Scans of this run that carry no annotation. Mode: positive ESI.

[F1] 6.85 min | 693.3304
70.064	215
127.086	322
141.096	107
155.077	999
252.131	322
349.179	215
435.709	107
594.303	107
641.952	107
641.991	107
642.308	215
642.329	107
674.665	107

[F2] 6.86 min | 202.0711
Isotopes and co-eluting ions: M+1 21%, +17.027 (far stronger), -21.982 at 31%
98.980	999

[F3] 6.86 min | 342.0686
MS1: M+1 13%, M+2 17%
70.064	500
111.073	500
112.037	999
195.045	500

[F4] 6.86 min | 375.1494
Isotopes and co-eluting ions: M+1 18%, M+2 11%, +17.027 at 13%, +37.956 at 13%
56.050	333
84.044	999
84.079	666
86.061	333
86.100	666
87.057	333
102.048	666
114.058	333
129.096	666
130.078	333
133.057	666
147.114	999
156.070	333
201.114	333
201.132	333
214.005	333
227.077	333
228.046	666
244.083	333
260.200	666

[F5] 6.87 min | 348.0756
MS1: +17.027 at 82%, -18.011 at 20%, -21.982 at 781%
74.062	333
98.977	333
136.061	666
136.072	666
173.022	333
173.033	666
193.050	333
233.047	999
233.071	333
258.085	333

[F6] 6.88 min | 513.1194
496.301	999

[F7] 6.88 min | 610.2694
70.059	60
104.050	60
184.065	60
201.110	60
221.078	60
229.098	119
229.108	60
280.102	60
326.147	60
355.054	60
355.065	119
495.103	60
534.269	60
534.312	60
566.631	60
566.973	60
610.263	999

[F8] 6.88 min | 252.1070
56.047	500
59.054	999
68.044	500
87.040	500
98.061	500
101.061	500
102.053	999
114.054	500
124.079	500
170.079	500
206.103	500

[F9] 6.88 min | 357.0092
70.063	243
76.018	122
76.037	122
78.013	122
84.047	243
84.078	122
85.040	243
92.016	122
101.102	122
129.094	243
129.104	122
130.043	243
131.041	487
131.054	243
132.050	122
143.081	243
177.030	999
179.021	365
179.032	608
237.018	487
247.083	243
310.999	243

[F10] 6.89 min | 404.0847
104.103	333
133.057	333
206.057	999
249.101	666
267.043	333
272.038	999
294.133	333

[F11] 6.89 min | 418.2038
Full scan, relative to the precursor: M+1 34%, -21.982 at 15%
70.062	500
157.096	500
158.099	500
175.118	999
197.111	500
227.113	500
238.077	500
246.032	500
255.107	999
272.130	500
285.024	500
324.123	500
331.094	500
370.169	500
384.130	500
400.180	500
401.168	500

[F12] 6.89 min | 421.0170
189.010	145
189.030	290
220.993	290
221.005	436
223.005	436
244.984	145
244.995	145
254.975	145
276.969	290
421.013	999

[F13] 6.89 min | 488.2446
70.062	162
115.082	162
199.065	162
227.105	324
227.118	162
373.177	324
373.198	162
391.180	162
391.197	162
488.251	999

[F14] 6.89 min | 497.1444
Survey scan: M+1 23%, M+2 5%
89.056	500
335.074	500
335.092	500
335.108	500
368.107	500
453.094	500
479.131	999
495.587	500

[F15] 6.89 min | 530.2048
70.067	999
431.122	999
512.179	999

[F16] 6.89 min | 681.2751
352.003	500
421.037	999
664.231	500

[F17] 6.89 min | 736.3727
736.143	96
736.287	289
736.341	286
736.360	717
736.402	999
736.444	96
736.642	96
736.707	289
736.806	96
736.840	96

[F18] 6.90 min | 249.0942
58.999	137
85.011	69
86.990	69
88.037	69
100.019	999
112.037	69
116.016	533
128.012	69
132.052	69
144.012	103
146.022	103
157.041	69
162.025	171
178.067	69
203.042	328
203.064	69

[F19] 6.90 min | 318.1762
70.060	500
84.043	500
98.983	500
110.066	500
112.081	500
114.096	500
130.043	500
130.084	999
172.100	500
172.119	500
189.124	500
196.100	999
198.978	999
242.098	500
268.139	500
284.119	500

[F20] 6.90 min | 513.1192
104.057	999
421.259	999
496.276	999

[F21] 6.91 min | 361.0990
69.065	500
86.091	500
107.992	500
112.083	999
113.028	500
126.047	500
130.041	500
131.025	500
134.057	999
158.082	999
177.032	999
180.056	500
215.118	500
235.027	500
269.123	500
315.119	500
315.149	500
316.130	500

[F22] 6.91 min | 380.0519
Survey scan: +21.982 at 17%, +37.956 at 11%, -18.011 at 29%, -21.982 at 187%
104.104	500
152.038	500
167.043	500
203.042	500
236.000	500
320.050	500
323.043	500
377.058	999

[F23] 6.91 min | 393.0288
83.059	200
84.044	599
87.052	200
110.023	200
126.056	999
138.050	400
155.047	200
156.028	599
168.058	200
173.005	200
173.055	599
186.078	200
190.073	200
204.072	200
204.089	200
204.979	200
238.079	200
289.983	200

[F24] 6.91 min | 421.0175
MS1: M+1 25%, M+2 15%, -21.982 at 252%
70.067	73
84.077	73
102.053	73
156.085	73
174.012	73
175.001	73
189.018	219
205.978	73
211.004	73
220.997	291
223.007	219
244.993	219
254.984	146
254.997	73
276.952	146
340.070	73
421.022	999

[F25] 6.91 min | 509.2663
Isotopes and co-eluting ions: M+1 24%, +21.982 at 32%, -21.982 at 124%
120.083	500
341.152	500
353.922	500
392.176	999
410.191	500
412.202	500
438.223	500

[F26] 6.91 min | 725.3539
421.022	59
725.347	999

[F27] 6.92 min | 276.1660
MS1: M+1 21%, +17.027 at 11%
56.048	108
58.061	108
60.056	325
70.063	999
71.043	108
72.078	108
84.043	108
98.055	108
112.086	325
115.082	108
116.064	108
124.045	108
158.084	108
169.998	108
175.120	434
178.097	108
196.094	108
241.133	108
259.148	217

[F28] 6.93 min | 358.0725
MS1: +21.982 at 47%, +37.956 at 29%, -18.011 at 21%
76.036	333
104.107	666
129.101	666
130.046	333
130.059	333
130.092	333
131.046	666
131.056	666
132.046	333
136.062	333
137.062	333
177.030	333
178.031	666
179.030	666
180.030	999
180.041	333
213.009	333
237.007	333
238.016	333
341.092	333

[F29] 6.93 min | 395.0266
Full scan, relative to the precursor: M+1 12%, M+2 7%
40.961	999
70.062	666
266.116	333
291.140	333

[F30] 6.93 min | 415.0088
119.080	117
119.092	78
123.052	313
143.029	263
195.033	231
212.054	78
212.066	310
213.052	78
220.066	78
225.083	156
226.066	156
238.986	117
243.094	305
269.074	117
270.961	78
278.085	78
295.100	999
358.108	78
358.143	78
397.153	156
398.117	195
415.009	195

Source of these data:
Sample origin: Homo sapiens
Acquired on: ABI Sciex 6600 TripleTOF
Study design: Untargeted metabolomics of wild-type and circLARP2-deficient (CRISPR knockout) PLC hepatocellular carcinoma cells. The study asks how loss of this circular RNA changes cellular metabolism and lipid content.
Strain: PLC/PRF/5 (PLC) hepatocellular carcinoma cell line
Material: Cultured cells
Genotype: wild type
Sample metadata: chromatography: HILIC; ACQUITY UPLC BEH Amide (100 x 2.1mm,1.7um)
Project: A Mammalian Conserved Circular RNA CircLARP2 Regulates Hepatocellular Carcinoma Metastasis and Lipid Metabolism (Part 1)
